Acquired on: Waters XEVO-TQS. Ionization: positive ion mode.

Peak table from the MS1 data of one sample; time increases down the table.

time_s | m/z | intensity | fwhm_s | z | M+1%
545 | 785.682 | 6.7e7 | 51 | - | -
545 | 811.482 | 6.6e7 | 39 | - | -
545 | 785.298 | 6.4e7 | 41 | - | -
545 | 811.418 | 6.3e7 | 80 | - | -
545 | 811.546 | 6.2e7 | 41 | - | -
545 | 811.610 | 6.1e7 | 31 | - | -
545 | 762.442 | 5.6e7 | 18 | - | -
545 | 599.251 | 5.4e7 | 14 | - | -
545 | 785.170 | 5.3e7 | 29 | - | -
545 | 811.738 | 5.3e7 | 18 | - | -
545 | 759.882 | 5.1e7 | 20 | - | -
545 | 846.117 | 5.0e7 | 12 | - | -
545 | 599.315 | 4.9e7 | 14 | - | -
545 | 811.802 | 4.8e7 | 24 | - | -
545 | 573.386 | 4.4e7 | 8 | - | -
548 | 577.035 | 9.4e7 | 49 | - | -
548 | 846.949 | 9.3e7 | 47 | - | -
548 | 363.251 | 9.3e7 | 139 | - | -
548 | 577.740 | 8.8e7 | 47 | - | -
548 | 847.461 | 8.7e7 | 47 | - | -
548 | 849.894 | 8.7e7 | 49 | - | -
548 | 847.205 | 8.3e7 | 49 | - | -
548 | 576.971 | 8.1e7 | 43 | - | -
548 | 576.459 | 7.9e7 | 39 | - | -
548 | 577.804 | 7.8e7 | 47 | - | -
548 | 847.141 | 7.6e7 | 47 | - | -
548 | 576.395 | 7.5e7 | 39 | - | -
548 | 785.426 | 7.2e7 | 41 | - | -
548 | 576.523 | 7.2e7 | 39 | - | -
548 | 850.022 | 7.1e7 | 51 | - | -
548 | 576.587 | 6.9e7 | 35 | - | -
548 | 576.907 | 6.3e7 | 35 | - | -
548 | 785.234 | 6.1e7 | 39 | - | -
548 | 576.843 | 6.1e7 | 22 | - | -
548 | 576.779 | 5.3e7 | 31 | - | -
548 | 762.634 | 5.3e7 | 16 | - | -
548 | 762.378 | 5.0e7 | 16 | - | -
548 | 762.570 | 5.0e7 | 16 | - | -
548 | 762.186 | 5.0e7 | 22 | - | -
548 | 811.994 | 4.8e7 | 22 | - | -
548 | 657.448 | 4.5e7 | 18 | - | -
548 | 772.430 | 4.5e7 | 14 | - | -
548 | 759.305 | 4.4e7 | 18 | - | -
548 | 772.302 | 4.3e7 | 14 | - | -
548 | 804.376 | 4.2e7 | 18 | - | -
550 | 850.342 | 9.2e7 | 63 | - | -
550 | 850.214 | 9.2e7 | 59 | - | -
550 | 850.150 | 8.7e7 | 61 | - | -
550 | 847.653 | 8.1e7 | 45 | - | -
550 | 849.958 | 8.0e7 | 55 | - | -
550 | 847.717 | 7.9e7 | 45 | - | -
550 | 577.868 | 7.7e7 | 37 | - | -
550 | 850.086 | 7.7e7 | 49 | - | -
550 | 574.923 | 7.0e7 | 33 | - | -
550 | 847.845 | 7.0e7 | 43 | - | -
550 | 847.909 | 6.9e7 | 45 | - | -
550 | 790.419 | 6.7e7 | 31 | - | -
550 | 657.320 | 5.5e7 | 24 | - | -
550 | 762.314 | 5.2e7 | 22 | - | -
550 | 762.506 | 5.1e7 | 20 | - | -
550 | 811.866 | 4.7e7 | 22 | - | -
552 | 362.163 | 9.4e7 | 106 | - | -
552 | 848.101 | 9.2e7 | 67 | - | -
552 | 362.419 | 9.1e7 | 100 | - | -
552 | 362.355 | 8.9e7 | 98 | - | -
552 | 362.227 | 8.7e7 | 112 | - | -
552 | 850.278 | 8.6e7 | 65 | - | -
552 | 362.291 | 8.6e7 | 143 | - | -
552 | 848.037 | 7.6e7 | 71 | - | -
552 | 358.321 | 6.6e7 | 10 | - | -
552 | 762.250 | 5.1e7 | 22 | - | -
552 | 762.122 | 4.6e7 | 24 | - | -
554 | 811.290 | 6.2e7 | 82 | - | -
554 | 811.162 | 6.0e7 | 29 | - | -
554 | 811.226 | 6.0e7 | 31 | - | -
554 | 145.533 | 5.8e7 | 12 | - | -
554 | 146.366 | 5.6e7 | 12 | - | -
554 | 811.098 | 4.5e7 | 14 | - | -
554 | 655.591 | 4.5e7 | 8 | - | -
556 | 801.815 | 6.3e7 | 16 | - | -
556 | 790.483 | 6.2e7 | 31 | - | -
556 | 802.455 | 5.6e7 | 24 | - | -
556 | 772.366 | 4.4e7 | 14 | - | -
556 | 772.238 | 4.4e7 | 12 | - | -
558 | 801.175 | 6.5e7 | 14 | - | -
558 | 801.879 | 6.3e7 | 16 | - | -
566 | 156.164 | 6.8e6 | 14 | - | -
566 | 172.814 | 6.3e6 | 12 | - | -
566 | 226.862 | 4.9e6 | 8 | - | -
566 | 161.543 | 4.5e6 | 22 | - | -
566 | 267.524 | 4.4e6 | 10 | - | -
566 | 74.126 | 3.8e6 | 20 | - | -
566 | 142.780 | 2.9e6 | 22 | - | -
568 | 155.716 | 6.3e6 | 14 | - | -
568 | 155.780 | 6.2e6 | 8 | - | -
568 | 127.922 | 5.9e6 | 14 | - | -
568 | 155.459 | 4.5e6 | 8 | - | -
568 | 143.100 | 3.6e6 | 16 | - | -
568 | 163.849 | 3.4e6 | 16 | - | -
570 | 140.090 | 2.5e7 | 10 | - | -
570 | 140.154 | 2.3e7 | 10 | - | -
570 | 139.962 | 2.1e7 | 10 | - | -
570 | 139.834 | 2.1e7 | 10 | - | -
570 | 139.898 | 2.0e7 | 10 | - | -
570 | 140.026 | 2.0e7 | 12 | - | -
570 | 139.642 | 1.9e7 | 10 | - | -
570 | 139.770 | 1.8e7 | 10 | - | -
570 | 140.218 | 1.8e7 | 10 | - | -
570 | 139.706 | 1.6e7 | 12 | - | -
570 | 140.410 | 8.2e6 | 14 | - | -
570 | 155.972 | 7.3e6 | 12 | - | -
570 | 156.100 | 6.4e6 | 14 | - | -
570 | 156.036 | 5.9e6 | 14 | - | -
570 | 184.085 | 3.2e6 | 20 | - | -
570 | 184.341 | 2.8e6 | 16 | - | -
572 | 180.627 | 3.6e7 | 22 | - | -
572 | 180.563 | 3.2e7 | 20 | - | -
572 | 180.499 | 2.5e7 | 20 | - | -
572 | 139.577 | 2.0e7 | 10 | - | -
572 | 140.282 | 1.7e7 | 10 | - | -
572 | 139.513 | 1.6e7 | 10 | - | -
572 | 140.346 | 1.2e7 | 10 | - | -
572 | 139.449 | 1.0e7 | 12 | - | -
572 | 138.809 | 7.7e6 | 22 | - | -
572 | 139.385 | 5.5e6 | 18 | - | -
572 | 182.100 | 4.8e6 | 22 | - | -
572 | 182.228 | 4.8e6 | 16 | - | -
572 | 98.078 | 4.3e6 | 20 | - | -
572 | 142.715 | 4.2e6 | 16 | - | -
572 | 97.950 | 3.5e6 | 20 | - | -
572 | 198.109 | 3.4e6 | 16 | - | -
572 | 195.676 | 3.3e6 | 20 | - | -
574 | 181.139 | 4.9e7 | 22 | - | -
574 | 180.883 | 4.6e7 | 22 | - | -
574 | 181.203 | 4.5e7 | 22 | - | -
574 | 180.819 | 4.4e7 | 22 | - | -
574 | 181.075 | 4.3e7 | 22 | - | -
574 | 180.691 | 3.9e7 | 20 | - | -
574 | 180.755 | 3.8e7 | 22 | - | -
574 | 181.331 | 3.6e7 | 20 | - | -
574 | 196.893 | 2.0e7 | 22 | - | -
574 | 196.572 | 1.4e7 | 22 | - | -
574 | 139.129 | 8.4e6 | 20 | - | -
574 | 139.193 | 8.0e6 | 18 | - | -
574 | 139.065 | 8.0e6 | 20 | - | -
574 | 138.937 | 7.6e6 | 18 | - | -
574 | 138.873 | 7.5e6 | 20 | - | -
574 | 138.745 | 7.3e6 | 14 | - | -
574 | 139.001 | 7.2e6 | 18 | - | -
574 | 221.547 | 7.1e6 | 12 | - | -
574 | 138.681 | 6.1e6 | 20 | - | -
574 | 196.444 | 5.9e6 | 29 | - | -
574 | 138.617 | 5.8e6 | 16 | - | -
574 | 197.981 | 5.3e6 | 18 | - | -
574 | 182.164 | 4.3e6 | 20 | - | -
574 | 155.267 | 4.3e6 | 20 | - | -
574 | 197.917 | 2.9e6 | 14 | - | -
574 | 137.912 | 2.6e6 | 20 | - | -
576 | 180.947 | 5.1e7 | 22 | - | -
576 | 59.011 | 4.0e7 | 16 | - | -
576 | 181.395 | 3.5e7 | 18 | - | -
576 | 181.459 | 2.5e7 | 18 | - | -
576 | 196.764 | 2.3e7 | 20 | - | -
576 | 197.021 | 2.1e7 | 22 | - | -
576 | 197.085 | 2.1e7 | 20 | - | -
576 | 196.957 | 2.1e7 | 22 | - | -
576 | 196.828 | 1.9e7 | 22 | - | -
576 | 197.277 | 1.9e7 | 18 | - | -
576 | 197.405 | 1.9e7 | 12 | - | -
576 | 197.341 | 1.8e7 | 18 | - | -
576 | 197.149 | 1.8e7 | 24 | - | -
576 | 196.636 | 1.7e7 | 22 | - | -
576 | 222.059 | 1.6e7 | 10 | - | -
576 | 181.523 | 1.6e7 | 16 | - | -
576 | 221.867 | 1.6e7 | 12 | - | -
576 | 222.123 | 1.5e7 | 10 | - | -
576 | 221.931 | 1.5e7 | 10 | - | -
576 | 221.995 | 1.5e7 | 12 | - | -
576 | 222.251 | 1.4e7 | 12 | - | -
576 | 222.187 | 1.4e7 | 12 | - | -
576 | 222.443 | 1.2e7 | 14 | - | -
576 | 180.435 | 1.2e7 | 22 | - | -
576 | 221.803 | 1.1e7 | 10 | - | -
576 | 222.315 | 1.1e7 | 12 | - | -
576 | 222.379 | 1.1e7 | 12 | - | -
576 | 198.942 | 1.0e7 | 20 | - | -
576 | 221.675 | 9.9e6 | 10 | - | -
576 | 196.508 | 9.8e6 | 22 | - | -
576 | 221.739 | 9.7e6 | 12 | - | -
576 | 199.390 | 9.0e6 | 14 | - | -
576 | 199.454 | 8.8e6 | 16 | - | -
576 | 180.243 | 8.0e6 | 14 | - | -
576 | 180.307 | 7.7e6 | 16 | - | -
576 | 197.469 | 7.7e6 | 16 | - | -
576 | 58.434 | 7.7e6 | 14 | - | -
576 | 179.602 | 7.4e6 | 14 | - | -
576 | 180.051 | 7.2e6 | 14 | - | -
576 | 179.986 | 6.3e6 | 8 | - | -
576 | 180.115 | 6.2e6 | 16 | - | -
576 | 139.257 | 6.1e6 | 20 | - | -
